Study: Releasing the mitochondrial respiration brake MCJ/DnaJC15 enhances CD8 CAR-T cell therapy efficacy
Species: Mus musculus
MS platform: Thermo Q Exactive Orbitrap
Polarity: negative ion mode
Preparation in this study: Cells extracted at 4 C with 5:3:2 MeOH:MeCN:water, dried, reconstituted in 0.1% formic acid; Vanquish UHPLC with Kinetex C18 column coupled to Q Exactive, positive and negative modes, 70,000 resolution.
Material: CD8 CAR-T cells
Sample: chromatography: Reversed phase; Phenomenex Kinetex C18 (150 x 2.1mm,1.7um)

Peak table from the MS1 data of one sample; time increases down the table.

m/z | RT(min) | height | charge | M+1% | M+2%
202.076 | 2.41 | 5.9e4 | - | - | -
248.582 | 2.41 | 2.5e5 | - | - | -
360.239 | 2.41 | 2.3e5 | - | - | -
721.508 | 2.41 | 1.4e5 | - | - | -
427.190 | 2.41 | 1.2e5 | - | - | -
779.506 | 2.41 | 1.0e5 | - | - | -
445.336 | 2.41 | 8.9e4 | - | - | -
263.129 | 2.41 | 8.3e4 | - | - | -
141.019 | 2.41 | 8.1e4 | - | - | -
151.040 | 2.41 | 7.4e4 | - | - | -
423.235 | 2.41 | 7.2e4 | - | - | -
612.386 | 2.41 | 6.8e4 | - | - | -
242.176 | 2.41 | 6.5e4 | - | - | -
406.307 | 2.41 | 5.5e4 | - | - | -
87.009 | 2.42 | 4.3e5 | - | - | -
237.098 | 2.42 | 1.2e5 | - | - | -
585.360 | 2.42 | 9.2e4 | - | - | -
430.108 | 2.42 | 8.3e4 | - | - | -
164.035 | 2.42 | 7.6e4 | - | - | -
223.098 | 2.42 | 7.3e4 | - | - | -
187.134 | 2.42 | 5.9e4 | - | - | -
157.051 | 2.42 | 1.2e5 | - | - | -
137.941 | 2.42 | 1.1e5 | - | - | -
292.203 | 2.42 | 8.1e4 | - | - | -
373.297 | 2.42 | 7.6e4 | - | - | -
119.035 | 2.42 | 5.8e4 | - | - | -
83.025 | 2.42 | 4.5e5 | - | - | -
205.160 | 2.42 | 2.6e5 | - | - | -
250.145 | 2.42 | 2.2e5 | - | - | -
539.326 | 2.42 | 1.5e5 | - | - | -
515.282 | 2.42 | 1.2e5 | - | - | -
698.513 | 2.42 | 9.4e4 | 1 | 52 | -
491.127 | 2.42 | 9.3e4 | - | - | -
554.122 | 2.42 | 7.9e4 | - | - | -
408.269 | 2.42 | 7.4e4 | - | - | -
729.479 | 2.42 | 7.2e4 | - | - | -
401.094 | 2.42 | 5.4e4 | - | - | -
203.082 | 2.43 | 3.8e5 | - | - | -
85.029 | 2.43 | 1.4e5 | - | - | -
313.165 | 2.43 | 1.4e5 | - | - | -
225.025 | 2.43 | 6.5e4 | - | - | -
273.134 | 2.43 | 8.2e4 | - | - | -
167.071 | 2.43 | 7.1e4 | - | - | -
473.116 | 2.43 | 6.9e4 | - | - | -
86.000 | 2.43 | 6.6e4 | - | - | -
135.043 | 2.43 | 5.9e4 | - | - | -
588.342 | 2.44 | 1.4e5 | - | - | -
145.051 | 2.44 | 9.9e4 | - | - | -
297.134 | 2.44 | 8.2e4 | - | - | -
501.398 | 2.44 | 7.4e4 | - | - | -
143.991 | 2.44 | 7.0e4 | - | - | -
385.260 | 2.44 | 5.5e5 | 1 | 27 | -
715.555 | 2.44 | 2.6e5 | 1 | 52 | -
311.259 | 2.44 | 2.2e5 | - | - | -
143.071 | 2.44 | 1.6e5 | - | - | -
367.285 | 2.44 | 1.4e5 | - | - | -
355.285 | 2.44 | 1.2e5 | - | - | -
239.129 | 2.44 | 9.1e4 | - | - | -
277.166 | 2.44 | 8.7e4 | - | - | -
904.555 | 2.44 | 8.7e4 | - | - | -
211.170 | 2.44 | 8.2e4 | - | - | -
369.266 | 2.44 | 7.5e4 | - | - | -
295.228 | 2.45 | 3.5e5 | 1 | 21 | -
313.275 | 2.45 | 9.6e4 | - | - | -
379.066 | 2.45 | 9.5e4 | - | - | -
421.236 | 2.45 | 9.4e4 | - | - | -
419.320 | 2.45 | 8.8e4 | - | - | -
785.669 | 2.45 | 7.9e4 | - | - | -
227.129 | 2.45 | 7.9e4 | - | - | -
378.301 | 2.45 | 7.5e4 | - | - | -
242.176 | 2.45 | 6.6e4 | - | - | -
112.999 | 2.45 | 6.3e4 | - | - | -
517.279 | 2.45 | 6.2e4 | - | - | -
403.252 | 2.45 | 5.7e4 | - | - | -
129.019 | 2.45 | 1.3e5 | - | - | -
264.161 | 2.45 | 1.1e5 | - | - | -
726.544 | 2.45 | 8.7e4 | - | - | -
653.358 | 2.45 | 6.7e4 | - | - | -
471.263 | 2.46 | 7.8e4 | - | - | -
185.155 | 2.46 | 6.9e4 | - | - | -
311.296 | 2.46 | 1.5e5 | - | - | -
299.223 | 2.46 | 1.2e5 | - | - | -
729.625 | 2.46 | 9.0e4 | - | - | -
641.591 | 2.46 | 7.6e4 | - | - | -
92.928 | 2.46 | 7.0e4 | - | - | -
736.529 | 2.46 | 6.9e4 | - | - | -
347.172 | 2.46 | 6.7e4 | - | - | -
151.040 | 2.46 | 6.3e4 | - | - | -
394.299 | 2.46 | 5.7e4 | - | - | -
89.024 | 2.46 | 3.3e5 | - | - | -
543.482 | 2.46 | 2.4e5 | - | - | -
301.166 | 2.46 | 9.3e4 | - | - | -
299.150 | 2.46 | 8.9e4 | - | - | -
93.824 | 2.46 | 7.3e4 | - | - | -
257.139 | 2.46 | 6.9e4 | - | - | -
143.108 | 2.46 | 6.2e4 | - | - | -
425.328 | 2.47 | 1.0e5 | - | - | -
265.144 | 2.47 | 1.0e5 | - | - | -
405.286 | 2.47 | 9.3e4 | - | - | -
141.019 | 2.47 | 8.5e4 | - | - | -
344.170 | 2.47 | 8.0e4 | - | - | -
111.045 | 2.47 | 7.9e4 | - | - | -
551.363 | 2.47 | 6.7e4 | - | - | -
611.329 | 2.47 | 6.2e4 | - | - | -
307.205 | 2.47 | 5.8e4 | - | - | -
241.145 | 2.47 | 5.3e4 | - | - | -
166.994 | 2.47 | 4.4e5 | - | - | -
505.375 | 2.47 | 4.2e5 | 1 | 30 | -
673.563 | 2.47 | 2.5e5 | 1 | 55 | -
426.189 | 2.47 | 2.0e5 | - | - | -
309.174 | 2.47 | 1.3e5 | - | - | -
185.082 | 2.47 | 1.3e5 | - | - | -
459.351 | 2.47 | 1.1e5 | - | - | -
389.283 | 2.47 | 1.1e5 | - | - | -
442.266 | 2.47 | 9.0e4 | - | - | -
207.012 | 2.47 | 8.7e4 | - | - | -
134.897 | 2.47 | 6.0e4 | - | - | -
326.078 | 2.47 | 5.6e4 | - | - | -
817.502 | 2.47 | 5.6e4 | - | - | -
802.560 | 2.47 | 5.5e4 | - | - | -
367.358 | 2.47 | 5.5e4 | - | - | -
135.945 | 2.48 | 2.4e5 | - | - | -
586.532 | 2.48 | 2.1e5 | - | - | -
447.064 | 2.48 | 2.0e5 | 1 | 37 | -
187.061 | 2.48 | 1.4e5 | - | - | -
214.189 | 2.48 | 1.1e5 | - | - | -
461.349 | 2.48 | 1.0e5 | - | - | -
281.174 | 2.48 | 1.0e5 | - | - | -
259.119 | 2.48 | 9.6e4 | - | - | -
371.138 | 2.48 | 9.5e4 | - | - | -
73.030 | 2.48 | 7.9e4 | - | - | -
75.009 | 2.48 | 7.8e4 | - | - | -
305.192 | 2.48 | 7.7e4 | - | - | -
625.523 | 2.48 | 7.5e4 | - | - | -
341.167 | 2.48 | 7.3e4 | - | - | -
439.256 | 2.48 | 7.0e4 | - | - | -
213.113 | 2.48 | 6.8e4 | - | - | -
97.066 | 2.48 | 6.8e4 | - | - | -
601.524 | 2.48 | 6.7e4 | - | - | -
212.999 | 2.48 | 6.2e4 | - | - | -
269.139 | 2.48 | 6.1e4 | - | - | -
735.523 | 2.48 | 5.4e4 | - | - | -
79.957 | 2.48 | 5.4e4 | - | - | -
353.227 | 2.48 | 5.0e4 | - | - | -
129.056 | 2.48 | 2.7e5 | - | - | -
483.041 | 2.48 | 1.1e5 | - | - | -
138.020 | 2.48 | 9.2e4 | - | - | -
163.040 | 2.48 | 8.3e4 | - | - | -
565.341 | 2.48 | 7.8e4 | - | - | -
155.035 | 2.48 | 6.8e4 | - | - | -
515.235 | 2.48 | 6.5e4 | - | - | -
680.478 | 2.48 | 6.2e4 | - | - | -
501.398 | 2.48 | 6.0e4 | - | - | -
183.066 | 2.49 | 7.0e4 | - | - | -
215.051 | 2.49 | 5.2e4 | - | - | -
366.218 | 2.50 | 3.4e5 | - | - | -
252.099 | 2.50 | 1.5e5 | - | - | -
330.292 | 2.50 | 1.4e5 | - | - | -
333.220 | 2.50 | 1.3e5 | - | - | -
375.280 | 2.50 | 1.2e5 | - | - | -
390.329 | 2.50 | 1.1e5 | - | - | -
618.485 | 2.50 | 7.8e4 | - | - | -
812.538 | 2.50 | 7.6e4 | - | - | -
417.172 | 2.50 | 7.6e4 | - | - | -
202.970 | 2.50 | 7.1e4 | - | - | -
160.937 | 2.50 | 7.0e4 | - | - | -
93.001 | 2.50 | 7.0e4 | - | - | -
217.108 | 2.50 | 6.9e4 | - | - | -
888.565 | 2.50 | 6.1e4 | - | - | -
137.987 | 2.50 | 5.9e4 | - | - | -
400.278 | 2.50 | 1.1e5 | - | - | -
431.320 | 2.50 | 8.0e4 | - | - | -
395.239 | 2.50 | 7.8e4 | - | - | -
306.179 | 2.50 | 7.7e4 | - | - | -
726.544 | 2.50 | 7.7e4 | - | - | -
538.388 | 2.50 | 6.4e4 | - | - | -
417.212 | 2.50 | 5.8e4 | - | - | -
417.322 | 2.50 | 5.7e4 | - | - | -
281.139 | 2.50 | 5.5e4 | - | - | -
615.360 | 2.51 | 8.4e4 | - | - | -
772.513 | 2.51 | 6.8e4 | - | - | -
569.282 | 2.51 | 6.6e4 | - | - | -
277.051 | 2.51 | 2.0e5 | - | - | -
419.244 | 2.51 | 8.7e4 | - | - | -
600.511 | 2.51 | 6.2e4 | - | - | -
169.051 | 2.51 | 5.9e4 | - | - | -
110.036 | 2.51 | 5.8e4 | - | - | -
313.129 | 2.51 | 5.8e4 | - | - | -
399.275 | 2.52 | 5.2e5 | - | - | -
627.539 | 2.52 | 1.8e5 | 1 | 35 | -
389.335 | 2.52 | 1.4e5 | - | - | -
352.202 | 2.52 | 1.3e5 | - | - | -
461.291 | 2.52 | 8.3e4 | - | - | -
112.955 | 2.52 | 7.0e4 | - | - | -
433.336 | 2.52 | 5.8e4 | - | - | -
730.574 | 2.52 | 1.0e5 | - | - | -
543.296 | 2.52 | 9.1e4 | - | - | -
273.098 | 2.52 | 8.8e4 | - | - | -
223.098 | 2.52 | 7.1e4 | - | - | -
773.534 | 2.52 | 6.5e4 | - | - | -
